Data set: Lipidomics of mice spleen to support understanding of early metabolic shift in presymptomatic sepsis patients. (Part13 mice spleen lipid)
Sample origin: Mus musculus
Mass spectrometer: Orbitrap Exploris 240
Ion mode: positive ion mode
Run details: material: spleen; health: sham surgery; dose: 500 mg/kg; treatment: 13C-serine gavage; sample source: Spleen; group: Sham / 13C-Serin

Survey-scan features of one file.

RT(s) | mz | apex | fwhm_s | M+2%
458 | 831.658 | 4.2e5 | 9 | -
458 | 942.528 | 3.7e5 | 9 | -
458 | 759.223 | 3.6e5 | 7 | -
458 | 686.181 | 3.5e5 | 7 | -
458 | 972.484 | 2.7e5 | 5 | -
458 | 484.385 | 2.3e5 | 7 | -
458 | 344.228 | 2.2e5 | 6 | -
459 | 803.249 | 4.6e5 | 6 | -
459 | 865.529 | 4.5e5 | 9 | -
459 | 914.530 | 4.3e5 | 12 | -
459 | 1148.842 | 3.1e5 | 5 | -
459 | 725.166 | 2.8e5 | 7 | -
459 | 859.511 | 2.3e5 | 5 | -
459 | 558.422 | 2.2e5 | 11 | -
460 | 797.162 | 1.8e6 | 7 | 70
460 | 911.510 | 2.6e5 | 9 | -
460 | 781.187 | 1.9e6 | 8 | 63
460 | 780.588 | 6.3e5 | 5 | -
460 | 832.296 | 6.0e5 | 6 | -
460 | 711.204 | 3.4e5 | 7 | -
460 | 879.522 | 3.2e5 | 5 | -
460 | 860.541 | 2.7e5 | 7 | -
460 | 792.244 | 2.6e5 | 4 | -
460 | 862.287 | 2.5e5 | 7 | -
461 | 758.222 | 4.3e5 | 7 | -
461 | 790.249 | 3.8e5 | 6 | -
461 | 752.556 | 3.0e5 | 2 | -
461 | 673.154 | 2.8e5 | 9 | -
461 | 236.168 | 2.7e5 | 15 | -
461 | 750.544 | 2.6e5 | 7 | -
461 | 835.291 | 2.2e5 | 5 | -
463 | 690.508 | 5.7e5 | 9 | -
466 | 710.512 | 2.2e5 | 10 | -
468 | 730.265 | 9.5e5 | 9 | -
468 | 729.267 | 1.2e6 | 9 | -
468 | 796.584 | 2.3e5 | 17 | -
469 | 717.591 | 9.1e5 | 9 | 11
469 | 686.220 | 7.4e5 | 12 | -
469 | 742.283 | 4.6e5 | 7 | -
469 | 816.594 | 2.6e5 | 10 | -
469 | 721.164 | 2.1e5 | 8 | 75
470 | 593.158 | 4.2e5 | 7 | 47
470 | 810.525 | 2.7e5 | 10 | -
471 | 728.266 | 2.0e6 | 8 | -
471 | 731.264 | 3.9e5 | 8 | -
471 | 784.508 | 3.3e5 | 9 | -
471 | 883.262 | 3.2e5 | 9 | -
471 | 968.258 | 2.8e5 | 7 | -
471 | 908.293 | 6.6e5 | 8 | -
471 | 816.550 | 6.1e5 | 7 | 22
472 | 852.230 | 1.5e6 | 8 | -
472 | 853.230 | 1.4e6 | 7 | 40
472 | 820.585 | 8.5e5 | 8 | 20
472 | 912.198 | 4.5e5 | 8 | 72
472 | 894.277 | 4.3e5 | 9 | 67
472 | 940.227 | 3.1e5 | 7 | 75
472 | 566.457 | 2.5e5 | 5 | -
472 | 824.474 | 2.3e5 | 9 | -
473 | 762.504 | 1.3e6 | 8 | -
473 | 880.262 | 8.7e5 | 9 | 72
473 | 822.541 | 6.7e5 | 7 | 25
473 | 868.539 | 2.7e5 | 11 | -
473 | 826.491 | 2.6e5 | 7 | -
473 | 872.556 | 2.4e5 | 6 | 70
473 | 857.185 | 2.3e5 | 7 | -
473 | 856.584 | 8.1e5 | 6 | 18
473 | 910.292 | 4.8e5 | 7 | -
473 | 813.610 | 2.6e5 | 8 | -
473 | 1480.038 | 2.1e5 | 5 | 59
474 | 778.473 | 3.8e5 | 8 | -
474 | 969.261 | 2.3e5 | 8 | -
474 | 846.457 | 2.1e5 | 9 | -
475 | 371.241 | 4.2e5 | 11 | -
479 | 860.616 | 8.0e5 | 10 | -
479 | 748.529 | 4.3e5 | 5 | -
480 | 1165.139 | 4.7e5 | 4 | -
481 | 924.174 | 1.9e6 | 3 | -
481 | 971.314 | 8.1e5 | 9 | -
481 | 761.200 | 5.9e5 | 8 | -
481 | 231.064 | 4.1e5 | 4 | -
482 | 816.214 | 1.7e6 | 10 | -
482 | 986.330 | 9.7e5 | 8 | -
482 | 933.266 | 6.6e5 | 8 | -
482 | 925.461 | 6.3e5 | 6 | -
482 | 1220.199 | 5.1e5 | 6 | -
482 | 446.121 | 3.2e5 | 7 | -
483 | 203.086 | 1.8e6 | 8 | -
483 | 817.214 | 1.5e6 | 8 | 33
483 | 926.459 | 6.1e5 | 5 | -
483 | 909.246 | 5.8e5 | 7 | -
483 | 231.571 | 5.6e5 | 8 | -
483 | 760.201 | 7.2e5 | 12 | -
483 | 835.224 | 6.8e5 | 11 | -
484 | 951.281 | 2.6e6 | 9 | -
484 | 299.062 | 2.4e6 | 8 | -
484 | 815.214 | 2.3e6 | 9 | -
484 | 285.010 | 1.4e6 | 7 | -
484 | 925.114 | 1.2e6 | 8 | 55
484 | 653.125 | 1.2e6 | 8 | -
484 | 429.089 | 1.2e6 | 7 | -
